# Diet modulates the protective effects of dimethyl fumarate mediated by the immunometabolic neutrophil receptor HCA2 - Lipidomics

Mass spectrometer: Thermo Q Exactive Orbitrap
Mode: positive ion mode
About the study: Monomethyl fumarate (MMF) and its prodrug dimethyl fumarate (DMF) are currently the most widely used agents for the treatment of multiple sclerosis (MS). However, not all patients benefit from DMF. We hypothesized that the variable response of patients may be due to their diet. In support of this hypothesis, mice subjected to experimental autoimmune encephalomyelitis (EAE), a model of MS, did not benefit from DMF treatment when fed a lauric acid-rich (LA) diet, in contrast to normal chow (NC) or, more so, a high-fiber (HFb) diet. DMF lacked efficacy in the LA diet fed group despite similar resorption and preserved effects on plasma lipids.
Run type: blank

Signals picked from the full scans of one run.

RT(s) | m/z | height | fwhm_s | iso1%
2102 | 561.504 | 2.6e4 | 121 | -
2102 | 431.917 | 2.2e4 | 61 | -
2103 | 566.538 | 2.4e4 | 13 | -
2104 | 659.613 | 4.2e4 | 503 | -
2104 | 1131.766 | 2.5e4 | 11 | -
2104 | 1277.769 | 2.1e4 | 17 | -
2104 | 881.833 | 2.1e4 | 13 | -
2106 | 922.757 | 3.3e4 | 68 | -
2106 | 919.815 | 2.4e4 | 20 | -
2106 | 1062.801 | 2.3e4 | 17 | -
2106 | 897.070 | 2.1e4 | 23 | -
2107 | 981.776 | 2.4e4 | 17 | -
2107 | 924.768 | 2.3e4 | 8 | -
2107 | 371.240 | 2.1e4 | 21 | -
2108 | 857.887 | 2.4e4 | 32 | -
2109 | 682.886 | 2.8e4 | 57 | -
2109 | 909.784 | 2.7e4 | 44 | -
2109 | 1139.813 | 2.2e4 | 6 | -
2109 | 802.868 | 2.2e4 | 16 | -
2111 | 968.770 | 2.6e4 | 38 | -
2111 | 1396.751 | 2.5e4 | 19 | -
2111 | 539.879 | 2.1e4 | 15 | -
2112 | 545.869 | 2.5e4 | 11 | -
2112 | 1221.989 | 2.2e4 | 8 | -
2112 | 523.864 | 2.1e4 | 24 | -
2112 | 827.709 | 2.1e4 | 8 | -
2114 | 550.546 | 1.1e5 | 762 | -
2114 | 490.425 | 2.9e4 | 102 | -
2114 | 727.862 | 2.7e4 | 115 | -
2114 | 833.870 | 2.4e4 | 36 | -
2114 | 541.910 | 2.3e4 | 15 | -
2115 | 577.593 | 3.6e4 | 247 | -
2115 | 558.904 | 3.1e4 | 683 | -
2115 | 441.298 | 3.0e4 | 796 | -
2115 | 1318.738 | 3.0e4 | 61 | -
2115 | 513.842 | 2.8e4 | 59 | -
2115 | 562.574 | 2.4e4 | 11 | -
2115 | 556.943 | 2.1e4 | 28 | -
2116 | 727.898 | 2.2e4 | 31 | -
2118 | 1020.796 | 2.5e4 | 16 | -
2119 | 511.510 | 5.0e4 | 411 | -
2119 | 989.834 | 3.7e4 | 44 | -
2119 | 1264.768 | 2.6e4 | 11 | -
2119 | 845.805 | 2.4e4 | 39 | -
2120 | 576.522 | 2.9e4 | 131 | -
2120 | 540.948 | 2.5e4 | 73 | -
2120 | 1131.764 | 2.5e4 | 27 | -
2120 | 1038.754 | 2.4e4 | 25 | -
2120 | 537.916 | 2.3e4 | 26 | -
2120 | 1071.828 | 2.1e4 | 25 | -
2122 | 534.543 | 4.3e4 | 219 | -
2122 | 789.749 | 2.9e4 | 152 | -
2122 | 900.799 | 2.9e4 | 39 | -
2122 | 581.885 | 2.8e4 | 99 | -
2122 | 850.786 | 2.6e4 | 8 | -
2122 | 496.421 | 2.4e4 | 16 | -
2122 | 882.760 | 2.1e4 | 42 | -
2122 | 607.509 | 2.1e4 | 16 | -
2123 | 609.619 | 1.6e5 | 352 | -
2123 | 606.608 | 9.4e4 | 701 | -
2123 | 601.931 | 8.6e4 | 333 | 23
2123 | 975.818 | 2.2e4 | 12 | -
2124 | 1057.819 | 4.1e4 | 95 | -
2124 | 1050.776 | 2.3e4 | 11 | -
2124 | 629.963 | 2.2e4 | 26 | -
2126 | 371.315 | 2.5e4 | 32 | -
2126 | 965.056 | 2.4e4 | 13 | -
2126 | 898.843 | 2.1e4 | 13 | -
2126 | 896.880 | 2.1e4 | 9 | -
2127 | 496.907 | 3.3e4 | 23 | -
2127 | 545.868 | 3.1e4 | 64 | -
2127 | 493.910 | 2.6e4 | 45 | -
2128 | 750.873 | 2.5e4 | 20 | -
2130 | 577.574 | 2.0e5 | 798 | -
2130 | 693.619 | 3.8e4 | 103 | -
2130 | 829.855 | 2.8e4 | 65 | -
2130 | 743.865 | 2.4e4 | 48 | -
2130 | 462.503 | 2.4e4 | 68 | -
2131 | 579.578 | 2.3e4 | 59 | -
2131 | 815.873 | 2.3e4 | 23 | -
2132 | 883.862 | 3.7e4 | 869 | -
2132 | 1318.736 | 3.0e4 | 7 | -
2132 | 894.844 | 2.4e4 | 12 | -
2132 | 1421.977 | 2.3e4 | 10 | -
2132 | 1063.779 | 2.1e4 | 9 | -
2134 | 582.590 | 3.9e4 | 203 | -
2134 | 881.834 | 3.1e4 | 10 | -
2134 | 839.844 | 2.8e4 | 54 | -
2134 | 962.829 | 2.8e4 | 42 | -
2134 | 822.754 | 2.4e4 | 36 | -
2134 | 745.858 | 2.3e4 | 9 | -
2134 | 1101.032 | 2.2e4 | 10 | -
2134 | 600.468 | 2.2e4 | 35 | -
2135 | 634.640 | 6.7e4 | 702 | -
2135 | 604.554 | 2.5e4 | 92 | -
2135 | 802.827 | 2.1e4 | 31 | -
2137 | 450.449 | 8.5e4 | 358 | -
2137 | 542.876 | 2.6e4 | 22 | -
2137 | 952.810 | 2.4e4 | 35 | -
2137 | 911.808 | 2.2e4 | 22 | -
